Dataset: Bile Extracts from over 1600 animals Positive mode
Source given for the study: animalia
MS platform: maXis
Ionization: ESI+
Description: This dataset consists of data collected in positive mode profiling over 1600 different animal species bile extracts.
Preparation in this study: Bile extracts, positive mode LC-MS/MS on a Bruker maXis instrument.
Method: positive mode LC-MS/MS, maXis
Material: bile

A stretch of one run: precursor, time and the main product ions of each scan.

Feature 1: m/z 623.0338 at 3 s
289.945 : 7
291.940 : 6
329.961 : 5
331.954 : 17
351.962 : 10
353.952 : 5
393.970 : 27
395.967 : 6
413.976 : 14
415.973 : 15
455.986 : 20
457.985 : 9
475.995 : 28
477.991 : 43
540.004 : 100
541.010 : 13
558.015 : 36
623.032 : 90

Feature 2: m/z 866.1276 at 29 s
245.021 : 7
245.102 : 100
246.110 : 12
320.097 : 6
366.004 : 5
406.801 : 4
432.035 : 5
515.941 : 5
643.959 : 9
644.007 : 38
645.016 : 7

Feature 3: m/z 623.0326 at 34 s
289.945 : 9
331.949 : 12
333.946 : 7
351.960 : 14
353.959 : 7
373.965 : 7
393.970 : 23
413.979 : 17
415.972 : 14
455.988 : 23
457.979 : 6
475.992 : 22
477.990 : 37
478.985 : 6
540.005 : 100
541.001 : 11
558.020 : 37
623.033 : 85

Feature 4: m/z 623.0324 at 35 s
287.951 : 8
289.948 : 8
290.928 : 6
291.936 : 7
331.950 : 13
333.947 : 6
351.960 : 10
393.970 : 28
413.978 : 18
415.973 : 16
455.986 : 25
457.980 : 8
475.991 : 29
477.992 : 40
540.005 : 100
541.003 : 9
558.014 : 32
623.033 : 97

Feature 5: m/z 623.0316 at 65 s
289.943 : 6
290.928 : 5
329.957 : 6
331.955 : 13
351.955 : 9
353.957 : 6
373.964 : 5
393.970 : 23
413.977 : 19
415.973 : 10
455.987 : 19
457.988 : 7
475.991 : 21
477.988 : 32
540.005 : 100
541.010 : 11
558.015 : 33
623.033 : 91

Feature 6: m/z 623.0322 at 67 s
287.946 : 5
289.947 : 8
331.951 : 13
351.964 : 10
353.955 : 6
393.971 : 25
395.965 : 5
413.978 : 16
415.975 : 17
455.986 : 21
457.986 : 7
475.998 : 25
477.988 : 45
540.006 : 97
541.008 : 13
558.020 : 33
559.019 : 6
623.033 : 100

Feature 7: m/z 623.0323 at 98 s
289.944 : 6
329.960 : 5
331.952 : 13
351.961 : 8
393.969 : 20
413.978 : 11
415.967 : 10
455.987 : 17
457.983 : 7
475.990 : 21
477.987 : 35
478.988 : 6
540.007 : 100
541.005 : 11
557.935 : 4
558.020 : 29
559.021 : 4
623.033 : 85

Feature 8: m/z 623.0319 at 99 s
287.948 : 5
289.941 : 8
329.955 : 6
331.953 : 12
351.959 : 9
353.953 : 5
371.962 : 5
393.970 : 25
413.978 : 17
415.972 : 15
455.987 : 19
475.993 : 24
477.988 : 40
478.987 : 5
540.005 : 100
541.003 : 12
558.018 : 34
623.034 : 93

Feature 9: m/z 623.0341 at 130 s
269.940 : 7
289.944 : 10
329.959 : 7
331.953 : 15
351.960 : 9
353.959 : 6
393.968 : 26
395.966 : 7
413.976 : 16
415.973 : 15
455.985 : 20
457.986 : 6
475.993 : 27
477.989 : 38
540.007 : 95
541.010 : 13
558.018 : 38
623.033 : 100

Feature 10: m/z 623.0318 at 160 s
289.941 : 7
290.926 : 5
331.952 : 14
351.963 : 10
353.952 : 5
393.970 : 27
395.973 : 5
413.976 : 20
415.969 : 14
455.986 : 21
457.981 : 6
475.993 : 24
477.988 : 41
478.981 : 5
540.006 : 100
541.010 : 18
558.015 : 33
623.030 : 86

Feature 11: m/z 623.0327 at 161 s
125.994 : 6
287.946 : 6
289.945 : 8
331.953 : 11
351.962 : 7
353.956 : 6
393.969 : 23
413.980 : 19
415.974 : 17
455.988 : 19
457.982 : 8
475.992 : 21
477.987 : 41
478.986 : 7
540.006 : 100
541.008 : 9
558.016 : 32
623.032 : 85

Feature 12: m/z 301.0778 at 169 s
113.046 : 4
116.031 : 7
125.007 : 43
126.015 : 100
128.016 : 4
141.003 : 18
141.038 : 6
144.026 : 77
156.026 : 15
158.017 : 7
158.079 : 6
174.052 : 5
188.014 : 7
188.983 : 5
202.020 : 5
213.052 : 5
251.102 : 5
259.049 : 21

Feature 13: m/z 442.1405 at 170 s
124.062 : 5
125.073 : 22
126.012 : 8
127.021 : 5
140.071 : 12
151.053 : 5
155.053 : 4
156.017 : 4
169.061 : 18
171.078 : 100
172.082 : 19
200.059 : 6
241.124 : 4
253.057 : 4
279.065 : 4
331.216 : 5
400.093 : 5
442.146 : 4

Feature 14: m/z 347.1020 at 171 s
99.009 : 8
112.006 : 5
125.006 : 19
126.015 : 100
127.018 : 7
130.017 : 7
141.002 : 6
144.024 : 5
156.023 : 7
160.050 : 4
193.026 : 6
202.032 : 5
238.012 : 10
239.017 : 6
243.028 : 6
243.054 : 26
269.030 : 10
329.092 : 6

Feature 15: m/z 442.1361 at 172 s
125.048 : 4
125.074 : 21
126.015 : 6
126.058 : 4
130.052 : 4
140.069 : 5
153.067 : 10
156.029 : 4
169.062 : 9
171.026 : 4
171.078 : 100
172.084 : 9
184.017 : 4
197.053 : 11
198.065 : 4
200.056 : 5
351.050 : 8
400.102 : 4

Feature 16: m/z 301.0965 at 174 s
99.001 : 4
116.030 : 6
121.055 : 1
125.007 : 22
126.014 : 100
127.017 : 8
127.987 : 1
128.015 : 3
140.031 : 2
141.003 : 9
142.013 : 1
144.025 : 73
145.023 : 2
146.019 : 5
156.025 : 15
213.045 : 3
247.046 : 1
259.052 : 7

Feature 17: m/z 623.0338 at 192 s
287.952 : 6
289.943 : 9
329.960 : 6
331.955 : 14
351.961 : 12
353.955 : 6
373.966 : 6
393.972 : 28
413.978 : 18
415.972 : 17
455.989 : 24
457.984 : 9
475.990 : 27
477.989 : 45
540.004 : 100
541.008 : 11
558.016 : 34
623.033 : 93

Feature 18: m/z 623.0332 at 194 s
289.945 : 10
291.942 : 6
329.961 : 6
331.950 : 13
351.959 : 9
353.957 : 6
393.971 : 24
413.977 : 18
415.973 : 15
455.986 : 22
457.989 : 6
475.996 : 27
477.988 : 40
539.909 : 7
540.007 : 100
541.011 : 12
558.016 : 37
623.032 : 78

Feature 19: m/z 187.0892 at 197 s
103.056 : 7
104.057 : 31
105.057 : 6
115.051 : 8
117.058 : 22
135.971 : 5
142.066 : 55
142.099 : 6
143.077 : 8
144.070 : 9
159.097 : 21
160.043 : 6
169.035 : 10
169.079 : 100
170.083 : 19
171.081 : 6
187.086 : 65

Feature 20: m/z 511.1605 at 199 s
114.039 : 6
126.023 : 15
127.039 : 6
142.051 : 51
143.051 : 7
143.991 : 6
165.034 : 7
183.984 : 6
184.062 : 100
185.062 : 8
185.151 : 6
210.012 : 6
210.070 : 7
210.094 : 7
221.027 : 6
239.018 : 6
263.152 : 6
377.040 : 6

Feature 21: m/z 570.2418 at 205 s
128.036 : 3
140.060 : 3
188.037 : 3
199.992 : 4
217.996 : 3
238.083 : 3
272.104 : 3
506.220 : 3
516.210 : 8
517.197 : 3
534.212 : 11
535.192 : 4
552.207 : 14
553.208 : 4
553.239 : 4
554.220 : 4
561.747 : 3
570.240 : 100

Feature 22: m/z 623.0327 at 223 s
125.994 : 5
287.948 : 5
289.944 : 7
329.961 : 5
331.954 : 15
351.963 : 11
393.972 : 25
395.968 : 5
413.976 : 18
415.974 : 17
455.987 : 22
457.985 : 8
475.993 : 26
477.990 : 37
540.007 : 100
541.011 : 12
558.017 : 36
623.032 : 90

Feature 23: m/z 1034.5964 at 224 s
126.024 : 1
208.065 : 1
319.241 : 1
337.252 : 5
338.255 : 2
380.189 : 1
462.266 : 100
463.269 : 32
464.267 : 10
465.268 : 2
480.276 : 21
481.279 : 7
482.277 : 2
498.286 : 10
499.290 : 3
500.285 : 1
516.298 : 5
517.302 : 2

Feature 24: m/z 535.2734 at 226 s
126.023 : 22
148.007 : 74
161.133 : 12
208.064 : 17
319.241 : 12
337.252 : 31
338.256 : 11
462.265 : 100
463.272 : 30
464.265 : 13
480.282 : 11
484.249 : 68
500.212 : 32
502.259 : 31
518.224 : 48
519.225 : 12
520.233 : 11
520.270 : 16

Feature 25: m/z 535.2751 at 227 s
126.025 : 21
148.006 : 96
159.115 : 13
161.137 : 16
199.150 : 21
208.064 : 19
337.253 : 41
462.268 : 100
463.272 : 38
464.263 : 12
480.275 : 14
484.248 : 75
485.246 : 10
500.214 : 22
502.256 : 33
518.224 : 45
519.221 : 10
520.270 : 24

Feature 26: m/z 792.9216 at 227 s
148.007 : 6
208.070 : 5
337.252 : 14
338.258 : 6
462.263 : 100
463.272 : 28
464.270 : 8
480.284 : 25
481.276 : 7
500.211 : 25
501.203 : 9
502.240 : 9
505.202 : 6
518.224 : 16
520.261 : 11
538.244 : 8
538.288 : 25
539.265 : 10

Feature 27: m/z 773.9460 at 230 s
126.024 : 13
161.136 : 3
208.065 : 5
314.140 : 2
319.233 : 3
337.252 : 16
338.257 : 3
355.264 : 12
356.272 : 3
462.265 : 100
463.269 : 32
464.265 : 10
480.276 : 92
481.281 : 26
482.279 : 8
498.204 : 2
498.288 : 31
499.288 : 9

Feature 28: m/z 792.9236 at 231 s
126.028 : 9
199.150 : 6
208.071 : 8
337.250 : 19
338.249 : 7
382.184 : 8
460.248 : 5
462.266 : 100
463.266 : 31
464.264 : 12
465.275 : 5
480.278 : 12
500.151 : 7
500.217 : 25
501.219 : 7
518.210 : 9
520.270 : 8
538.283 : 21

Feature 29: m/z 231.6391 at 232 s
105.074 : 28
108.014 : 24
116.053 : 23
117.073 : 12
119.089 : 18
126.024 : 100
131.087 : 12
143.062 : 91
145.101 : 11
147.120 : 16
157.102 : 13
159.118 : 28
161.129 : 11
169.098 : 11
171.052 : 13
189.069 : 27
199.152 : 13
209.135 : 13

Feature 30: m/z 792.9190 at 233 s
126.029 : 8
199.150 : 19
208.067 : 8
319.243 : 6
337.247 : 15
382.206 : 8
460.256 : 6
462.143 : 5
462.265 : 100
463.271 : 41
464.252 : 8
480.270 : 6
484.250 : 11
500.209 : 23
501.219 : 10
502.221 : 5
518.226 : 11
538.277 : 28

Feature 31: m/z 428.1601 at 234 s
123.017 : 3
126.011 : 3
137.072 : 4
139.089 : 5
165.038 : 4
165.068 : 45
166.072 : 5
183.037 : 11
183.077 : 100
184.075 : 8
195.036 : 4
201.037 : 4
209.017 : 13
210.022 : 3
211.071 : 11
227.024 : 3
229.086 : 7
277.081 : 3

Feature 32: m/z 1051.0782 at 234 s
462.268 : 48
463.270 : 11
464.260 : 6
480.280 : 12
484.236 : 4
498.229 : 4
498.280 : 9
516.298 : 5
520.245 : 7
520.278 : 6
533.318 : 4
536.262 : 4
538.114 : 4
538.281 : 100
539.227 : 4
539.282 : 19
540.284 : 6
1031.615 : 4

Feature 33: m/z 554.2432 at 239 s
108.091 : 26
126.032 : 27
148.008 : 81
159.122 : 27
191.153 : 25
193.126 : 26
213.172 : 29
293.232 : 29
500.185 : 33
500.239 : 59
501.240 : 32
503.257 : 30
518.222 : 63
519.218 : 41
534.218 : 29
536.239 : 100
537.253 : 30
552.212 : 38

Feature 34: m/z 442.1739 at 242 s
96.081 : 5
108.083 : 6
110.995 : 6
113.037 : 5
129.030 : 8
136.997 : 5
141.033 : 16
151.051 : 7
155.021 : 6
155.045 : 9
156.050 : 6
179.087 : 30
197.095 : 100
198.099 : 9
211.072 : 5
225.089 : 17
243.098 : 16
382.088 : 7

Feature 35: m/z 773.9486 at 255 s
126.025 : 2
208.064 : 2
227.145 : 2
319.242 : 4
337.251 : 17
338.254 : 5
462.266 : 100
463.269 : 33
464.266 : 10
465.269 : 2
480.276 : 48
481.279 : 14
482.280 : 5
498.286 : 28
499.292 : 8
500.289 : 3
516.298 : 9
517.300 : 4

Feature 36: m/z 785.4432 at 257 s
337.251 : 14
462.266 : 47
463.270 : 22
464.260 : 6
480.278 : 96
481.278 : 34
482.268 : 8
498.283 : 23
499.283 : 6
502.261 : 15
503.264 : 8
516.298 : 7
520.271 : 28
521.280 : 13
538.283 : 100
539.206 : 5
539.284 : 29
540.278 : 13

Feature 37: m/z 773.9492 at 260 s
126.025 : 2
161.136 : 1
201.168 : 2
224.060 : 1
309.255 : 1
337.251 : 3
462.263 : 15
463.269 : 5
464.272 : 1
480.276 : 100
481.279 : 33
482.279 : 10
483.275 : 2
498.287 : 13
499.290 : 3
500.287 : 1
516.300 : 5
517.294 : 1

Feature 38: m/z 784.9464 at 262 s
148.002 : 8
337.251 : 10
462.206 : 6
462.267 : 21
463.261 : 7
464.289 : 5
480.278 : 90
481.279 : 31
482.276 : 14
498.282 : 13
502.248 : 8
520.273 : 22
521.296 : 6
538.221 : 19
538.284 : 100
539.280 : 15
540.283 : 6
554.247 : 7

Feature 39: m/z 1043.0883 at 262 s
462.258 : 16
480.278 : 100
481.284 : 25
482.297 : 6
483.276 : 8
498.284 : 33
499.295 : 10
516.294 : 41
517.307 : 15
518.309 : 5
520.272 : 10
533.319 : 8
538.207 : 8
538.278 : 48
539.278 : 22
540.298 : 12
1031.568 : 7
1032.612 : 6

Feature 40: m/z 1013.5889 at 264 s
201.160 : 3
337.252 : 7
355.262 : 4
366.173 : 3
462.200 : 7
462.265 : 31
463.272 : 14
464.277 : 4
465.266 : 3
480.274 : 100
481.287 : 30
482.284 : 9
483.287 : 3
498.286 : 16
499.298 : 8
516.290 : 4
520.269 : 9
521.277 : 3

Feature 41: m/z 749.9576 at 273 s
126.025 : 1
201.165 : 3
208.064 : 3
215.178 : 1
321.259 : 1
339.269 : 4
340.272 : 1
354.175 : 1
464.281 : 100
465.284 : 31
466.284 : 9
467.282 : 2
482.293 : 12
483.294 : 3
500.303 : 2

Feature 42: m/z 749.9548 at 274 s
126.025 : 1
175.150 : 1
201.165 : 2
208.066 : 2
215.180 : 1
302.142 : 1
321.255 : 1
339.269 : 4
340.270 : 1
464.281 : 100
465.284 : 30
466.284 : 9
467.284 : 2
482.292 : 12
483.298 : 3
484.291 : 1
500.305 : 2

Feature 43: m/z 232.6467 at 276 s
105.074 : 17
107.087 : 9
108.016 : 13
119.086 : 17
126.025 : 100
131.090 : 16
133.102 : 12
135.118 : 10
145.101 : 16
147.118 : 24
159.120 : 31
161.133 : 16
171.121 : 9
173.135 : 14
177.130 : 9
187.149 : 11
189.166 : 11
201.162 : 12

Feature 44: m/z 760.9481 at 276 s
148.008 : 3
201.163 : 3
339.263 : 3
464.281 : 100
465.286 : 27
466.282 : 8
467.279 : 3
482.290 : 17
483.298 : 4
486.264 : 21
487.270 : 9
500.304 : 3
504.272 : 27
505.278 : 8
506.272 : 3
522.283 : 52
523.286 : 19
524.292 : 5

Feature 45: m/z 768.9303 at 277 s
126.025 : 2
161.136 : 2
201.160 : 3
208.066 : 3
215.179 : 2
302.141 : 2
339.269 : 6
464.281 : 100
465.285 : 26
466.290 : 8
467.279 : 2
482.293 : 7
486.263 : 3
500.302 : 2
502.228 : 5
504.274 : 6
522.289 : 15
523.286 : 3

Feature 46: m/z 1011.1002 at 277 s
464.282 : 100
465.286 : 31
466.284 : 9
480.281 : 2
482.291 : 36
483.297 : 12
484.296 : 4
486.268 : 3
500.304 : 17
501.300 : 3
504.271 : 8
522.285 : 65
523.288 : 24
524.284 : 8
525.294 : 2
999.605 : 7
1000.614 : 6
1001.596 : 3

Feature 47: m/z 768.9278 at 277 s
126.025 : 2
175.149 : 2
201.164 : 3
215.184 : 2
339.267 : 5
464.282 : 100
465.286 : 29
466.285 : 11
467.289 : 2
482.296 : 7
483.299 : 3
486.258 : 4
502.231 : 9
503.235 : 2
504.274 : 7
522.216 : 4
522.284 : 17
523.291 : 3

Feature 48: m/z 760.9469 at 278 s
288.121 : 2
339.276 : 2
464.281 : 100
465.181 : 2
465.283 : 30
466.281 : 10
482.287 : 15
483.300 : 4
486.265 : 21
487.262 : 4
488.272 : 3
500.304 : 3
504.275 : 26
505.280 : 7
506.269 : 3
522.284 : 53
523.286 : 18
524.279 : 6

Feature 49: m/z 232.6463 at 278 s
105.072 : 13
107.091 : 9
108.017 : 24
109.105 : 13
119.088 : 9
126.025 : 100
133.102 : 15
135.118 : 13
143.087 : 9
145.103 : 20
147.120 : 21
159.120 : 25
161.134 : 18
171.120 : 8
173.135 : 14
201.161 : 11
206.072 : 7
227.178 : 10

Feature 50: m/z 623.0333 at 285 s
289.944 : 8
329.960 : 6
331.955 : 11
351.961 : 11
353.958 : 6
393.971 : 22
395.965 : 6
413.977 : 17
415.972 : 16
455.986 : 25
457.987 : 6
475.991 : 27
477.989 : 44
478.987 : 5
540.005 : 100
541.003 : 12
558.017 : 38
623.030 : 85

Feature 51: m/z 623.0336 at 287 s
269.936 : 8
289.945 : 7
291.939 : 6
329.962 : 6
331.956 : 17
351.958 : 9
393.971 : 27
413.978 : 15
415.968 : 16
455.987 : 21
457.978 : 8
475.997 : 22
477.988 : 38
478.989 : 6
540.009 : 100
541.016 : 11
558.015 : 38
623.032 : 88

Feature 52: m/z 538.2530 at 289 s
148.005 : 7
157.101 : 4
159.116 : 3
164.004 : 15
172.126 : 4
184.073 : 9
383.333 : 3
401.269 : 3
402.345 : 3
457.334 : 3
486.253 : 3
502.232 : 12
503.240 : 5
504.232 : 3
520.170 : 4
520.233 : 20
521.243 : 7
538.253 : 100

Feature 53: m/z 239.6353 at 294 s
95.086 : 12
97.068 : 9
105.074 : 19
107.089 : 16
108.016 : 17
119.088 : 16
126.025 : 100
133.102 : 26
143.086 : 11
145.104 : 11
147.117 : 13
149.100 : 10
157.103 : 10
173.101 : 11
175.116 : 11
189.168 : 11
199.158 : 12
211.155 : 12

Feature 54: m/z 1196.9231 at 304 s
414.296 : 100
415.299 : 25
416.305 : 4
432.308 : 12
433.313 : 3
805.611 : 5
806.607 : 2

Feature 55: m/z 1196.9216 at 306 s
414.116 : 2
414.183 : 4
414.295 : 100
415.199 : 2
415.292 : 22
416.230 : 3
416.301 : 4
432.308 : 12
433.305 : 2
453.339 : 2
455.323 : 3
471.322 : 3
482.284 : 2
544.267 : 5
805.581 : 6
885.107 : 2
1076.761 : 2

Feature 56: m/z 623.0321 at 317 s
125.995 : 8
269.937 : 6
287.949 : 6
289.944 : 8
331.953 : 14
351.958 : 13
353.955 : 7
393.971 : 19
413.978 : 18
415.968 : 15
455.986 : 19
475.993 : 21
477.988 : 35
478.975 : 6
540.007 : 100
541.008 : 12
558.017 : 26
623.030 : 78

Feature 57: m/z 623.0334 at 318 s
287.950 : 6
289.938 : 6
290.930 : 7
291.937 : 6
331.954 : 15
333.948 : 6
351.958 : 12
393.968 : 22
413.976 : 17
415.971 : 14
455.988 : 22
457.982 : 7
475.989 : 28
477.990 : 43
540.006 : 100
541.007 : 15
558.015 : 39
623.032 : 88

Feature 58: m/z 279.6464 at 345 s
104.109 : 18
112.991 : 10
131.005 : 6
149.015 : 23
162.955 : 6
163.021 : 6
167.026 : 7
181.026 : 9
184.022 : 7
184.075 : 100
185.078 : 11
190.966 : 20
216.977 : 38
224.101 : 5
228.978 : 19
233.136 : 8
240.099 : 20
246.994 : 8

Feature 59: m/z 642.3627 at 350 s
122.063 : 10
140.073 : 7
152.073 : 9
170.080 : 3
188.093 : 37
189.098 : 5
206.103 : 9
220.039 : 11
276.067 : 3
294.075 : 8
339.288 : 100
340.292 : 23
540.311 : 11
541.302 : 4
558.318 : 16
559.325 : 5
588.331 : 3
606.344 : 3

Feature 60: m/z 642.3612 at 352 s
122.062 : 9
140.072 : 10
152.075 : 9
170.083 : 5
188.093 : 43
189.102 : 3
206.104 : 8
220.037 : 13
276.063 : 4
294.041 : 2
294.073 : 9
339.290 : 100
340.292 : 25
540.307 : 8
541.291 : 3
558.322 : 14
559.305 : 3
559.339 : 3

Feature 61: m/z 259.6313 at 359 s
118.926 : 8
136.931 : 8
154.943 : 21
172.905 : 3
172.956 : 22
190.965 : 100
192.968 : 9
194.958 : 4
208.983 : 4
210.973 : 19
213.986 : 7
214.986 : 3
216.975 : 4
228.939 : 7
228.978 : 66
230.978 : 4
232.989 : 4
246.992 : 24

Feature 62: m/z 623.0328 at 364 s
125.993 : 6
289.942 : 8
291.939 : 6
331.958 : 10
349.958 : 6
351.959 : 7
393.973 : 23
413.973 : 13
415.973 : 14
455.987 : 27
457.984 : 10
475.995 : 25
477.990 : 37
478.993 : 7
540.007 : 100
541.009 : 10
558.016 : 30
623.032 : 90

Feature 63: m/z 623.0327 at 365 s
125.993 : 6
267.944 : 6
289.944 : 10
331.954 : 14
351.966 : 6
352.939 : 6
393.969 : 23
413.978 : 15
415.973 : 12
455.987 : 15
457.985 : 5
475.991 : 17
477.989 : 39
540.007 : 100
541.006 : 8
558.015 : 29
559.021 : 7
623.034 : 76

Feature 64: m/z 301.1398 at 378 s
136.935 : 25
154.942 : 12
172.956 : 19
181.027 : 5
184.071 : 10
190.919 : 5
190.963 : 100
192.959 : 10
198.966 : 5
210.973 : 8
213.984 : 8
228.980 : 63
240.096 : 9
246.990 : 19
251.954 : 4
271.088 : 5
272.078 : 5
301.139 : 18

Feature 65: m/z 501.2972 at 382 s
120.971 : 5
145.999 : 4
164.008 : 6
176.994 : 3
195.004 : 11
215.185 : 3
308.943 : 3
341.303 : 33
342.308 : 3
364.982 : 4
381.293 : 4
443.254 : 9
461.263 : 100
462.267 : 7
464.278 : 5
477.219 : 5
478.237 : 4
495.235 : 6

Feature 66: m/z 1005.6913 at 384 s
104.112 : 15
105.110 : 1
184.075 : 31
185.073 : 1
341.306 : 1
342.309 : 1
487.279 : 2
504.305 : 1
506.284 : 1
506.362 : 6
507.368 : 1
524.370 : 100
525.372 : 33
526.290 : 2
526.378 : 5
527.385 : 1
546.354 : 2

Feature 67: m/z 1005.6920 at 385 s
104.112 : 13
105.115 : 2
184.075 : 36
185.076 : 4
341.301 : 2
482.327 : 2
487.289 : 2
504.310 : 2
506.358 : 5
524.143 : 2
524.200 : 2
524.370 : 100
525.234 : 2
525.372 : 30
526.274 : 5
526.377 : 6
546.348 : 4
547.362 : 2

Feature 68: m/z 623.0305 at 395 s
125.996 : 7
289.947 : 9
291.940 : 6
329.953 : 6
331.951 : 10
341.311 : 6
351.962 : 9
393.971 : 30
413.981 : 19
415.975 : 17
455.987 : 23
457.983 : 7
475.988 : 23
477.986 : 44
540.002 : 98
541.010 : 14
558.017 : 35
623.031 : 100

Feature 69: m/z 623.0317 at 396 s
247.937 : 7
289.945 : 9
290.927 : 7
311.935 : 7
331.959 : 14
351.957 : 11
353.953 : 9
393.973 : 35
413.970 : 17
415.972 : 13
443.252 : 11
455.986 : 35
475.988 : 20
477.989 : 43
540.004 : 94
541.007 : 18
558.017 : 38
623.035 : 100

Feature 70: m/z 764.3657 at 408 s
125.006 : 5
155.047 : 14
184.075 : 100
185.080 : 11
186.076 : 5
227.997 : 4
237.055 : 4
288.125 : 5
294.077 : 4
307.058 : 5
313.275 : 23
314.278 : 6
315.265 : 4
343.113 : 5
392.029 : 4
465.279 : 5
704.248 : 4
704.289 : 7

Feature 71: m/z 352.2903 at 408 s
95.082 : 1
96.088 : 1
104.110 : 2
121.110 : 1
125.003 : 3
163.117 : 1
184.075 : 100
185.077 : 5
186.083 : 2
222.219 : 1
226.915 : 1
245.238 : 2
256.266 : 4
264.269 : 74
265.272 : 14
266.279 : 2

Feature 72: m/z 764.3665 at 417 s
155.048 : 12
183.042 : 4
184.074 : 100
185.080 : 10
211.072 : 6
253.021 : 5
294.067 : 6
309.046 : 11
312.076 : 4
313.273 : 38
314.245 : 4
314.279 : 5
466.073 : 5
686.265 : 4
704.286 : 4
704.321 : 7
705.280 : 4
764.368 : 5

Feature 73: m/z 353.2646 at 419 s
95.088 : 3
98.978 : 2
110.105 : 1
115.062 : 2
125.004 : 19
135.118 : 1
147.108 : 1
149.012 : 1
184.016 : 3
184.075 : 100
185.060 : 2
185.084 : 6
223.041 : 1
256.260 : 4
264.214 : 5
264.267 : 61
265.270 : 9
266.273 : 3

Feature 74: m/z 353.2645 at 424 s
95.081 : 1
97.062 : 1
125.001 : 11
143.010 : 1
172.037 : 2
183.987 : 1
184.020 : 1
184.075 : 100
185.078 : 6
186.081 : 1
186.916 : 1
256.269 : 2
264.268 : 61
265.225 : 2
265.273 : 14
313.205 : 2
331.216 : 1
333.218 : 2
